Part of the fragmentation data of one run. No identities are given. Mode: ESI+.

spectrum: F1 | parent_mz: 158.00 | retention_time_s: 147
"m/z","Rel. Int."
"69.40","163"
"88.96","198"
"89.45","167"
"97.96","191"
"98.95","184"
"106.97","323"
"111.96","205"
"115.05","194"
"115.97","205"
"116.47","337"
"116.96","163"
"118.95","163"
"120.94","167"
"124.97","410"
"133.19","212"
"133.98","1000"
"134.98","198"
"135.13","194"
"139.44","194"
"142.98","226"
"143.98","236"
"151.98","222"
//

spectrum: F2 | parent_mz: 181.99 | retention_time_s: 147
"m/z","Rel. Int."
"66.84","221"
"94.06","247"
"97.96","253"
"106.97","469"
"107.05","258"
"114.96","216"
"115.97","211"
"115.99","211"
"116.93","374"
"116.98","200"
"117.96","263"
"119.96","295"
"124.97","279"
"133.98","1000"
"134.94","211"
"138.96","179"
"140.96","237"
"142.98","621"
"148.97","232"
"149.02","189"
"156.97","195"
"170.98","305"
//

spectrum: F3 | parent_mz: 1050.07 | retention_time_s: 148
"m/z","Rel. Int."
"53.05","33"
"73.66","351"
"127.08","338"
"129.05","1000"
"129.29","93"
"150.97","258"
"677.98","152"
"733.92","192"
"775.05","185"
"789.84","152"
"903.02","86"
"911.56","166"
"917.69","212"
"934.60","179"
"944.00","219"
"945.88","73"
"1005.95","152"
"1006.01","271"
"1006.93","132"
"1006.97","245"
//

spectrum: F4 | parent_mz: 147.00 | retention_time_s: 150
"m/z","Rel. Int."
"56.03","353"
"87.35","461"
"88.95","520"
"97.96","824"
"98.46","451"
"98.96","412"
"106.97","608"
"107.46","265"
"115.97","461"
"116.93","373"
"117.93","451"
"118.00","167"
"120.93","471"
"124.98","1000"
"126.94","49"
"133.98","490"
"134.98","245"
//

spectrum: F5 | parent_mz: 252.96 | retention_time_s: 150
"m/z","Rel. Int."
"130.91","243"
"135.22","212"
"150.91","207"
"173.10","248"
"182.06","234"
"182.91","221"
"191.92","230"
"194.95","266"
"198.93","856"
"199.92","320"
"200.92","284"
"200.95","243"
"205.93","266"
"212.92","248"
"216.94","982"
"216.97","428"
"218.89","284"
"232.96","266"
"234.95","1000"
"235.96","221"
"236.96","239"
"252.97","216"
//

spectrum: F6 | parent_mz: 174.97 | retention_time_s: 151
"m/z","Rel. Int."
"62.58","260"
"88.95","228"
"95.61","237"
"102.41","233"
"116.93","228"
"118.94","260"
"120.94","233"
"122.95","224"
"124.98","219"
"129.94","269"
"133.98","297"
"134.48","274"
"138.95","977"
"140.96","434"
"142.98","448"
"143.03","237"
"151.70","260"
"152.95","388"
"156.96","680"
"158.97","247"
"172.96","256"
"174.97","1000"
//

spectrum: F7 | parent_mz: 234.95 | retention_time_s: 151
"m/z","Rel. Int."
"53.24","231"
"54.86","244"
"132.91","218"
"137.45","236"
"140.91","227"
"143.99","200"
"152.93","196"
"156.98","209"
"158.58","222"
"167.91","222"
"168.93","196"
"174.01","196"
"182.92","191"
"191.29","204"
"198.93","431"
"199.46","293"
"199.93","204"
"200.95","391"
"201.92","191"
"216.94","200"
"234.95","1000"
"235.17","262"
//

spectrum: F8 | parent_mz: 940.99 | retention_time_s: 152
"m/z","Rel. Int."
"386.61","1000"
"424.48","354"
"433.92","771"
"457.64","812"
"489.16","208"
"489.61","312"
"498.28","458"
"498.49","917"
"639.95","729"
"672.92","250"
"680.71","771"
"690.57","708"
"697.69","875"
"789.56","604"
"789.97","688"
"813.63","500"
"822.68","396"
"828.58","417"
"900.55","625"
"928.15","438"
//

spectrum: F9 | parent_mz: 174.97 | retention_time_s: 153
"m/z","Rel. Int."
"46.51","284"
"61.22","342"
"80.24","290"
"86.96","295"
"90.32","268"
"106.99","253"
"110.37","263"
"115.97","290"
"116.93","279"
"118.93","263"
"120.94","258"
"126.97","290"
"133.00","290"
"133.98","532"
"136.96","290"
"138.95","1000"
"140.96","474"
"142.98","258"
"152.95","384"
"156.96","968"
"158.96","284"
"174.97","979"
//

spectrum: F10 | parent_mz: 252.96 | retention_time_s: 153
"m/z","Rel. Int."
"101.96","266"
"112.60","291"
"116.93","453"
"120.96","251"
"133.93","251"
"159.04","256"
"176.91","315"
"180.91","537"
"198.93","1000"
"199.93","256"
"200.94","256"
"208.25","310"
"208.93","271"
"212.95","251"
"216.94","759"
"216.98","286"
"217.94","261"
"223.04","296"
"230.92","271"
"233.62","345"
"234.95","960"
"252.96","369"
//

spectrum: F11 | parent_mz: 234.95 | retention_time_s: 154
"m/z","Rel. Int."
"49.49","217"
"69.93","256"
"92.78","217"
"139.97","227"
"149.08","227"
"151.92","241"
"158.97","256"
"159.04","227"
"160.91","414"
"167.42","251"
"167.92","236"
"174.98","251"
"184.97","256"
"192.96","310"
"198.93","369"
"199.93","714"
"208.93","458"
"216.94","473"
"217.94","325"
"230.94","291"
"233.00","281"
"234.95","1000"
//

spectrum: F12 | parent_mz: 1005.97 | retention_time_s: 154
"m/z","Rel. Int."
"157.09","479"
"195.14","404"
"489.96","404"
"521.34","383"
"565.97","266"
"601.94","362"
"749.95","319"
"759.18","447"
"769.91","245"
"789.75","404"
"790.72","404"
"804.33","309"
"843.97","394"
"845.31","553"
"886.97","426"
"902.97","330"
"904.35","383"
"943.98","1000"
"944.06","319"
"944.17","309"
"945.02","394"
"1005.97","936"
//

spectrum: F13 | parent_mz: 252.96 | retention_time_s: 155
"m/z","Rel. Int."
"45.01","205"
"139.22","155"
"164.92","224"
"164.96","168"
"164.98","198"
"180.94","168"
"184.35","152"
"184.88","188"
"184.98","175"
"192.03","165"
"194.90","158"
"198.93","310"
"198.96","168"
"211.97","211"
"214.91","208"
"216.94","1000"
"217.94","162"
"231.90","168"
"234.95","792"
"235.95","178"
"248.97","158"
"252.95","221"
//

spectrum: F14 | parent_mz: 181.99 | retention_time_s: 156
"m/z","Rel. Int."
"69.72","342"
"88.96","353"
"97.96","253"
"100.54","226"
"100.93","221"
"104.97","242"
"105.07","279"
"106.97","279"
"114.96","211"
"115.97","263"
"116.93","274"
"122.95","268"
"124.97","1000"
"133.98","900"
"139.00","211"
"142.97","311"
"142.99","842"
"148.16","232"
"163.96","237"
"170.96","263"
"172.98","416"
"174.97","253"
//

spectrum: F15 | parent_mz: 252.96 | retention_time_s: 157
"m/z","Rel. Int."
"49.19","227"
"70.87","161"
"106.68","177"
"115.96","167"
"133.91","187"
"138.96","161"
"140.96","191"
"144.31","167"
"148.09","171"
"174.98","191"
"180.92","187"
"193.54","221"
"198.88","187"
"198.93","1000"
"200.92","174"
"216.94","649"
"220.90","174"
"234.95","819"
"236.94","472"
"237.95","167"
"239.94","174"
"252.95","181"
//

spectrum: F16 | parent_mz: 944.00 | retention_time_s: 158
"m/z","Rel. Int."
"143.56","359"
"149.88","347"
"302.45","323"
"348.47","401"
"368.46","305"
"442.49","305"
"480.47","108"
"507.52","120"
"553.73","126"
"592.84","150"
"639.85","228"
"674.05","144"
"681.85","299"
"734.63","168"
"742.82","210"
"789.96","150"
"845.68","245"
"901.99","174"
"902.02","168"
"903.00","168"
"940.05","174"
"943.98","1000"
//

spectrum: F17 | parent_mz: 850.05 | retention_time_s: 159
"m/z","Rel. Int."
"260.00","195"
"337.93","305"
"339.91","230"
"359.96","195"
"388.99","265"
"432.96","205"
"451.95","185"
"482.08","195"
"482.78","185"
"501.59","195"
"544.00","185"
"563.99","195"
"586.94","185"
"593.99","215"
"655.98","245"
"656.97","210"
"675.98","520"
"694.96","190"
"807.87","195"
"808.00","1000"
"808.59","225"
"809.01","375"
//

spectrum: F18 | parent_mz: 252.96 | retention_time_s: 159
"m/z","Rel. Int."
"89.21","130"
"111.66","143"
"132.91","117"
"140.02","133"
"156.97","125"
"160.92","143"
"167.91","140"
"180.92","309"
"184.60","130"
"185.93","163"
"194.91","135"
"198.92","538"
"201.95","130"
"211.92","128"
"212.92","122"
"216.93","265"
"221.93","158"
"224.79","122"
"230.94","163"
"234.95","1000"
"235.95","212"
"252.95","212"
//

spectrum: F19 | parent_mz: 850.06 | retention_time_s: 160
"m/z","Rel. Int."
"153.99","140"
"180.01","156"
"246.92","120"
"275.95","117"
"299.93","159"
"317.94","151"
"319.01","123"
"328.97","140"
"360.93","115"
"431.96","131"
"451.95","109"
"497.99","123"
"523.96","159"
"549.04","131"
"595.77","129"
"653.84","103"
"655.94","115"
"671.68","151"
"675.99","209"
"695.73","109"
"808.00","1000"
"809.02","151"
//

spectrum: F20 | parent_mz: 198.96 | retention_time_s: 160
"m/z","Rel. Int."
"46.29","212"
"47.52","184"
"50.15","189"
"88.18","171"
"110.98","189"
"112.99","198"
"122.95","249"
"124.98","203"
"134.95","207"
"138.95","608"
"139.95","212"
"141.96","184"
"154.91","258"
"156.96","1000"
"158.97","410"
"170.07","212"
"174.97","383"
"175.97","171"
"178.96","253"
"178.99","226"
"193.03","171"
"194.99","203"
//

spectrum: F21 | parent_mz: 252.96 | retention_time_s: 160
"m/z","Rel. Int."
"45.72","135"
"48.80","143"
"61.84","133"
"74.83","122"
"77.70","128"
"103.08","161"
"173.93","148"
"178.93","202"
"180.92","214"
"183.91","133"
"198.93","1000"
"199.93","163"
"200.92","168"
"203.92","138"
"204.98","163"
"208.92","128"
"216.93","222"
"234.87","133"
"234.95","638"
"235.95","219"
"236.95","273"
"237.95","130"
//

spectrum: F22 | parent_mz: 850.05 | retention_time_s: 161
"m/z","Rel. Int."
"236.98","142"
"259.97","179"
"299.92","175"
"319.93","163"
"359.99","175"
"368.97","142"
"411.93","167"
"433.23","215"
"523.97","199"
"543.95","215"
"600.19","183"
"655.97","232"
"656.02","179"
"656.11","167"
"682.70","224"
"693.99","159"
"710.05","199"
"734.17","240"
"808.00","1000"
"808.08","228"
"808.12","171"
"810.02","150"
//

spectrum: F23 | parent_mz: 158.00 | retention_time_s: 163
"m/z","Rel. Int."
"54.42","325"
"75.16","301"
"88.95","632"
"97.96","307"
"98.46","325"
"103.75","337"
"106.97","294"
"115.97","319"
"116.97","393"
"119.95","356"
"120.94","356"
"124.97","454"
"125.97","356"
"133.98","1000"
"134.48","307"
"134.94","546"
"134.97","368"
"139.95","294"
"142.99","368"
"153.95","294"
"154.95","350"
"155.97","331"
//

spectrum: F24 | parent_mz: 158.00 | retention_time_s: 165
"m/z","Rel. Int."
"46.94","381"
"49.05","415"
"57.70","331"
"88.95","475"
"95.04","441"
"97.96","958"
"98.46","491"
"98.95","390"
"106.96","365"
"107.47","432"
"107.96","365"
"111.96","373"
"115.97","780"
"116.47","398"
"116.93","432"
"133.94","432"
"133.98","1000"
"134.94","652"
"134.96","407"
"134.97","508"
"142.98","407"
"148.71","593"
//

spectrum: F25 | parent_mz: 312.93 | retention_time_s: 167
"m/z","Rel. Int."
"78.33","276"
"171.13","256"
"181.95","295"
"216.94","321"
"236.87","295"
"241.03","282"
"258.90","1000"
"259.91","276"
"260.91","340"
"263.90","295"
"267.89","289"
"272.89","314"
"276.90","474"
"277.92","442"
"294.92","468"
"295.20","301"
"295.91","455"
"296.92","583"
"302.41","372"
"308.39","256"
"312.93","289"
"312.98","314"
//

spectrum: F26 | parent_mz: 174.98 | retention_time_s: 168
"m/z","Rel. Int."
"49.66","225"
"57.33","275"
"69.60","230"
"97.79","225"
"100.28","265"
"106.97","300"
"115.96","255"
"118.93","235"
"121.94","255"
"122.95","625"
"124.98","240"
"129.59","255"
"133.98","565"
"137.96","295"
"138.95","985"
"139.95","295"
"140.51","260"
"140.96","285"
"142.99","320"
"156.96","545"
"157.97","230"
"174.97","1000"
//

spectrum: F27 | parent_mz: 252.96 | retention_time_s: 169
"m/z","Rel. Int."
"109.19","226"
"109.42","203"
"140.42","177"
"152.85","214"
"167.45","218"
"173.99","226"
"180.92","203"
"183.91","199"
"193.23","241"
"198.93","459"
"199.97","177"
"201.92","293"
"201.97","211"
"202.94","263"
"210.92","331"
"211.40","195"
"214.95","188"
"216.94","586"
"223.21","180"
"234.95","1000"
"235.95","177"
"252.95","308"
//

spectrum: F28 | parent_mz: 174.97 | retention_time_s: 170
"m/z","Rel. Int."
"46.78","251"
"88.95","308"
"89.95","313"
"92.05","242"
"101.09","229"
"106.96","375"
"116.93","375"
"125.48","229"
"133.98","247"
"134.95","383"
"138.95","467"
"140.96","449"
"142.98","480"
"143.99","264"
"144.95","247"
"152.97","251"
"154.95","242"
"156.96","1000"
"157.96","353"
"170.96","339"
"172.97","273"
"174.97","533"
//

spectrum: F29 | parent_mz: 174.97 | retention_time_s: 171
"m/z","Rel. Int."
"63.22","196"
"64.95","200"
"96.99","273"
"97.96","310"
"101.95","212"
"115.97","196"
"117.49","192"
"120.95","290"
"124.02","196"
"125.69","233"
"133.66","245"
"133.98","245"
"134.94","192"
"134.99","192"
"137.44","249"
"138.95","1000"
"140.96","388"
"154.96","196"
"156.96","543"
"157.96","265"
"170.96","212"
"174.98","673"
//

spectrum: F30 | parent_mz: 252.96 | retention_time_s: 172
"m/z","Rel. Int."
"45.83","245"
"99.02","176"
"102.80","227"
"115.56","176"
"132.10","183"
"134.83","165"
"157.54","168"
"166.72","190"
"180.92","198"
"185.91","212"
"189.63","165"
"198.92","264"
"200.93","275"
"203.92","183"
"210.96","201"
"216.94","381"
"217.93","190"
"218.89","176"
"233.96","187"
"234.95","1000"
"237.95","330"
"252.95","245"
//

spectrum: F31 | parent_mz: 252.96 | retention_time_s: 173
"m/z","Rel. Int."
"104.30","182"
"105.07","178"
"142.98","178"
"163.96","220"
"170.17","197"
"178.90","212"
"180.91","356"
"184.90","205"
"191.94","178"
"195.91","197"
"198.93","591"
"199.93","182"
"200.94","250"
"208.92","246"
"216.94","409"
"229.74","201"
"229.91","193"
"230.86","261"
"232.86","178"
"234.95","1000"
"237.91","197"
"252.95","345"
//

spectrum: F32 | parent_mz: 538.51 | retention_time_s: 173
"m/z","Rel. Int."
"87.83","373"
"191.36","402"
"195.11","382"
"222.85","412"
"246.44","451"
"268.93","568"
"302.47","647"
"318.87","539"
"321.47","461"
"330.47","549"
"339.48","1000"
"348.48","470"
"350.86","480"
"355.89","490"
"371.93","470"
"377.48","461"
"385.47","431"
"395.47","500"
"395.88","373"
"396.34","431"
"404.49","510"
"448.14","470"
//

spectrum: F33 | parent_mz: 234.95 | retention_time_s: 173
"m/z","Rel. Int."
"95.05","427"
"103.76","344"
"112.93","504"
"113.58","397"
"114.05","366"
"134.91","328"
"150.91","328"
"152.95","405"
"166.91","351"
"167.92","328"
"179.92","405"
"180.93","359"
"183.95","397"
"184.96","397"
"186.93","351"
"190.20","328"
"196.91","359"
"198.93","328"
"199.95","382"
"203.45","359"
"218.94","595"
"234.95","1000"
//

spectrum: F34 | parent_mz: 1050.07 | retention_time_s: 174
"m/z","Rel. Int."
"77.50","317"
"116.07","225"
"127.08","296"
"129.05","1000"
"129.28","162"
"130.05","289"
"520.77","253"
"574.34","162"
"636.76","169"
"646.75","345"
"692.78","387"
"704.72","183"
"714.67","162"
"823.24","183"
"882.62","190"
"933.58","155"
"944.98","275"
"1005.94","176"
"1006.03","331"
"1008.00","162"
"1018.63","162"
"1049.99","190"
//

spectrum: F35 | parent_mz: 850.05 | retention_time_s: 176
"m/z","Rel. Int."
"232.92","245"
"238.96","222"
"257.94","165"
"291.94","169"
"319.93","192"
"339.96","149"
"340.91","172"
"430.53","203"
"432.01","157"
"435.98","161"
"461.02","253"
"520.99","169"
"543.95","257"
"545.03","165"
"563.99","218"
"583.96","283"
"671.34","161"
"675.98","418"
"688.28","153"
"808.00","1000"
"809.00","379"
"810.01","169"
//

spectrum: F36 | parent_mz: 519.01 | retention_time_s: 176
"m/z","Rel. Int."
"95.01","791"
"162.38","671"
"172.70","776"
"173.12","687"
"175.99","642"
"229.92","866"
"233.07","612"
"259.94","835"
"330.60","687"
"335.32","657"
"339.48","642"
"339.96","791"
"339.98","627"
"344.59","851"
"377.48","1000"
"387.35","821"
"388.90","835"
"390.84","806"
"391.41","806"
"421.76","671"
"433.95","612"
"474.80","687"
//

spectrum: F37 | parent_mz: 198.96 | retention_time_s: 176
"m/z","Rel. Int."
"58.31","224"
"91.81","208"
"107.00","255"
"114.99","281"
"120.94","260"
"120.95","198"
"121.51","292"
"122.95","385"
"134.94","219"
"138.95","833"
"140.96","354"
"145.93","302"
"155.91","245"
"156.96","1000"
"157.96","234"
"158.97","260"
"169.08","234"
"174.97","698"
"175.97","292"
"176.98","396"
"180.95","250"
"191.95","245"
//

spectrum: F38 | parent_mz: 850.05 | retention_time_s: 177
"m/z","Rel. Int."
"227.92","242"
"254.97","236"
"283.92","324"
"288.01","247"
"291.32","275"
"330.39","225"
"391.96","231"
"393.88","247"
"437.94","286"
"451.97","313"
"452.95","258"
"466.94","258"
"563.95","220"
"577.26","286"
"639.76","220"
"659.67","286"
"675.84","280"
"693.98","220"
"694.03","220"
"808.00","1000"
"808.27","214"
"810.00","472"
//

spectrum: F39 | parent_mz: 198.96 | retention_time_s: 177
"m/z","Rel. Int."
"49.07","268"
"50.16","283"
"52.28","254"
"57.81","224"
"86.52","234"
"88.97","215"
"100.97","224"
"102.78","229"
"116.93","219"
"120.96","629"
"122.95","234"
"132.23","254"
"138.93","239"
"138.96","468"
"140.96","556"
"148.96","244"
"155.49","288"
"156.97","463"
"157.96","219"
"158.96","302"
"174.97","1000"
"176.98","424"
//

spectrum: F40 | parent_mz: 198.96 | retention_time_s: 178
"m/z","Rel. Int."
"78.51","277"
"82.90","289"
"91.95","289"
"93.50","277"
"101.97","340"
"120.95","289"
"122.95","277"
"134.94","371"
"138.95","799"
"140.96","440"
"141.97","277"
"141.99","277"
"145.94","314"
"152.98","302"
"156.97","1000"
"157.96","277"
"158.97","321"
"159.97","308"
"170.96","346"
"174.97","956"
"175.98","289"
"179.06","296"
//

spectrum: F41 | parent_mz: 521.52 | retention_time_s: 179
"m/z","Rel. Int."
"90.71","592"
"123.03","509"
"176.00","417"
"198.86","379"
"240.13","398"
"255.45","546"
"291.46","435"
"292.47","426"
"297.93","472"
"320.92","398"
"322.48","565"
"330.48","500"
"331.47","583"
"339.47","1000"
"340.07","528"
"341.93","398"
"348.48","454"
"377.99","454"
"386.50","370"
"444.99","574"
"457.82","370"
"507.90","426"
//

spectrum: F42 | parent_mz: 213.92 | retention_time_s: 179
"m/z","Rel. Int."
"70.26","385"
"88.96","378"
"96.08","304"
"106.96","270"
"115.97","487"
"116.91","291"
"116.95","351"
"120.95","338"
"124.97","318"
"133.98","1000"
"134.48","365"
"135.95","547"
"137.94","399"
"142.98","331"
"143.48","351"
"143.98","365"
"152.96","358"
"154.95","297"
"156.94","358"
"156.98","466"
"170.97","527"
"172.96","304"
//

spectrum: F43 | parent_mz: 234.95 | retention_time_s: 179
"m/z","Rel. Int."
"72.04","445"
"96.80","285"
"122.10","321"
"132.90","307"
"138.95","307"
"164.95","372"
"165.90","350"
"167.48","285"
"173.93","394"
"174.98","401"
"178.92","533"
"180.92","328"
"196.94","336"
"198.94","336"
"199.93","307"
"201.96","343"
"208.93","518"
"216.93","540"
"218.95","380"
"230.93","307"
"233.00","350"
"234.95","1000"
//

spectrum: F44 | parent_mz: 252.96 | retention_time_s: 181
"m/z","Rel. Int."
"73.10","196"
"112.07","225"
"132.91","204"
"152.99","196"
"160.79","204"
"180.92","296"
"182.91","271"
"183.97","229"
"187.00","204"
"198.93","658"
"200.93","233"
"207.08","196"
"216.94","771"
"217.93","350"
"221.94","250"
"234.95","1000"
"234.99","346"
"235.95","337"
"236.95","204"
"238.92","192"
"248.95","213"
"252.96","283"
//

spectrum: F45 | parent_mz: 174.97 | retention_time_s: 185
"m/z","Rel. Int."
"61.31","457"
"74.35","442"
"98.00","341"
"105.03","384"
"106.96","609"
"116.93","341"
"120.94","370"
"122.95","413"
"124.98","348"
"125.98","471"
"127.46","457"
"133.98","457"
"137.96","355"
"138.95","1000"
"140.95","377"
"140.96","362"
"142.95","398"
"152.95","638"
"156.96","594"
"158.98","464"
"164.46","384"
"174.98","985"
//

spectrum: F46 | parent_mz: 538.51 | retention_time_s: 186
"m/z","Rel. Int."
"95.01","201"
"230.94","192"
"283.46","166"
"310.37","188"
"312.45","205"
"321.47","210"
"324.84","179"
"330.47","231"
"339.47","1000"
"348.49","205"
"350.88","192"
"362.96","201"
"368.99","192"
"376.49","240"
"386.49","179"
"397.91","201"
"424.46","170"
"428.85","179"
"432.48","210"
"433.47","192"
"451.50","218"
"530.49","218"
//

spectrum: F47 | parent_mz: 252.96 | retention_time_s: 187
"m/z","Rel. Int."
"62.25","230"
"89.61","244"
"138.96","216"
"141.33","310"
"149.05","211"
"160.04","244"
"164.16","282"
"165.67","244"
"169.01","282"
"173.93","286"
"174.99","286"
"185.92","211"
"192.44","301"
"198.93","1000"
"199.92","230"
"216.94","812"
"229.91","235"
"232.94","225"
"234.53","282"
"234.95","883"
"234.99","286"
"252.90","239"
//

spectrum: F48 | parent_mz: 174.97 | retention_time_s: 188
"m/z","Rel. Int."
"50.23","287"
"89.70","215"
"103.16","287"
"116.93","304"
"116.97","293"
"120.94","276"
"120.96","227"
"130.20","243"
"133.93","188"
"133.98","304"
"134.94","193"
"135.78","315"
"136.93","238"
"138.95","453"
"140.96","464"
"145.01","188"
"153.97","204"
"154.95","210"
"156.96","1000"
"158.97","414"
"168.93","215"
"174.97","652"
//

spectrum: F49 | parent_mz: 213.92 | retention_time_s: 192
"m/z","Rel. Int."
"68.02","458"
"82.69","575"
"112.92","468"
"119.94","702"
"120.95","489"
"120.99","606"
"124.97","627"
"133.98","1000"
"134.47","500"
"135.47","479"
"135.95","479"
"137.98","489"
"138.95","542"
"142.98","840"
"146.49","489"
"154.94","553"
"155.95","500"
"156.95","511"
"163.96","585"
"164.96","564"
"173.96","585"
"192.92","532"
//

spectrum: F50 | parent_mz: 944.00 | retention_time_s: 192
"m/z","Rel. Int."
"323.45","113"
"380.57","339"
"433.98","209"
"442.49","266"
"480.47","345"
"489.47","209"
"490.72","124"
"497.05","124"
"500.03","164"
"501.66","181"
"507.51","282"
"590.71","147"
"624.81","73"
"657.95","243"
"677.97","356"
"738.67","147"
"741.66","237"
"742.04","147"
"789.99","169"
"886.56","192"
"888.98","147"
"944.00","1000"
//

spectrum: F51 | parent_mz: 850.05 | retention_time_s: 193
"m/z","Rel. Int."
"125.99","136"
"175.99","133"
"206.99","175"
"347.38","133"
"359.94","146"
"368.98","123"
"431.95","136"
"453.95","123"
"460.90","139"
"461.03","149"
"523.96","243"
"564.87","136"
"654.70","133"
"655.99","146"
"663.67","133"
"672.73","184"
"675.98","194"
"677.03","142"
"808.00","1000"
"808.17","129"
"808.75","123"
"809.02","476"
//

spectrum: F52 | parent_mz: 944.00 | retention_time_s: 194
"m/z","Rel. Int."
"453.95","177"
"508.01","167"
"545.96","121"
"564.79","172"
"578.82","182"
"646.66","121"
"657.97","172"
"700.45","192"
"701.50","232"
"726.30","187"
"809.66","106"
"823.65","207"
"838.77","192"
"850.67","162"
"902.62","116"
"922.00","111"
"923.02","106"
"943.61","56"
"943.98","1000"
"944.20","354"
"944.31","157"
//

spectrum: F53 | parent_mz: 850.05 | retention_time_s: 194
"m/z","Rel. Int."
"155.47","123"
"236.96","123"
"327.98","142"
"359.96","161"
"403.02","142"
"409.96","200"
"451.97","127"
"471.95","127"
"481.02","146"
"550.75","158"
"558.82","142"
"563.98","196"
"583.97","208"
"607.97","131"
"655.96","138"
"675.99","292"
"676.07","235"
"677.01","123"
"695.98","169"
"808.00","1000"
"809.00","158"
"810.03","223"
//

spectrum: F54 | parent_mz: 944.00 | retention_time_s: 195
"m/z","Rel. Int."
"386.48","254"
"424.48","254"
"444.14","215"
"451.49","156"
"453.95","132"
"507.50","234"
"546.95","244"
"554.29","205"
"637.45","156"
"657.98","156"
"686.67","312"
"696.17","137"
"726.85","195"
"756.81","278"
"819.65","210"
"827.61","156"
"853.53","205"
"861.93","146"
"877.99","141"
"941.50","137"
"943.85","234"
"943.99","1000"
//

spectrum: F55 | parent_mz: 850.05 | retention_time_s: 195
"m/z","Rel. Int."
"225.00","204"
"248.65","155"
"275.27","171"
"299.91","151"
"308.91","176"
"319.92","155"
"388.99","180"
"451.94","347"
"543.82","159"
"563.96","176"
"575.02","184"
"578.98","224"
"583.96","233"
"655.97","163"
"675.96","318"
"676.97","192"
"719.05","167"
"724.68","176"
"808.00","1000"
"808.70","155"
"809.02","212"
"809.14","159"
//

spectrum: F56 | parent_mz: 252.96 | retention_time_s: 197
"m/z","Rel. Int."
"57.41","200"
"138.96","179"
"157.95","174"
"176.90","187"
"178.04","196"
"180.92","379"
"181.24","174"
"181.92","208"
"182.94","179"
"192.45","226"
"198.93","770"
"213.04","187"
"216.94","685"
"221.97","238"
"231.96","217"
"234.95","1000"
"235.96","187"
"236.95","519"
"239.93","204"
"239.98","204"
"240.92","179"
"252.94","332"
//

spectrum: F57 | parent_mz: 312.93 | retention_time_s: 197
"m/z","Rel. Int."
"97.23","223"
"119.79","195"
"164.93","186"
"192.32","186"
"194.59","284"
"197.06","177"
"223.94","214"
"246.90","205"
"254.90","167"
"258.89","251"
"260.89","186"
"261.89","219"
"264.90","200"
"269.92","219"
"276.91","479"
"277.91","223"
"278.93","181"
"288.89","172"
"294.91","1000"
"294.97","191"
"295.92","460"
"312.93","316"
//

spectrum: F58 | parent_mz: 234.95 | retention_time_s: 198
"m/z","Rel. Int."
"114.60","335"
"116.93","311"
"120.95","293"
"122.95","371"
"130.06","335"
"134.94","305"
"152.93","323"
"155.11","317"
"158.93","329"
"166.97","281"
"170.94","281"
"176.17","275"
"178.92","281"
"193.45","359"
"198.92","569"
"212.96","281"
"215.44","305"
"216.94","419"
"218.94","287"
"229.20","329"
"232.96","365"
"234.95","1000"
//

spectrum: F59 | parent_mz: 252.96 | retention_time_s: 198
"m/z","Rel. Int."
"98.00","207"
"103.34","180"
"116.11","257"
"116.47","243"
"150.92","198"
"151.02","185"
"156.92","266"
"170.10","257"
"173.04","180"
"176.95","297"
"185.10","261"
"186.94","225"
"194.60","284"
"197.42","257"
"198.93","1000"
"200.92","252"
"204.95","225"
"208.93","230"
"210.92","189"
"216.94","203"
"234.95","951"
"235.94","315"
//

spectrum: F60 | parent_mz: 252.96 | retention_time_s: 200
"m/z","Rel. Int."
"109.11","257"
"120.92","262"
"165.96","251"
"167.44","298"
"170.08","267"
"173.13","272"
"174.99","283"
"180.92","476"
"181.92","345"
"185.92","319"
"186.39","251"
"186.94","283"
"192.46","288"
"192.95","309"
"198.93","984"
"205.87","251"
"212.79","309"
"214.92","272"
"216.94","628"
"234.95","1000"
"236.95","335"
"252.95","414"
//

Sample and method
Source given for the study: Actinomyces
MS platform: maXis
Project: ICBG Stuffs Upload
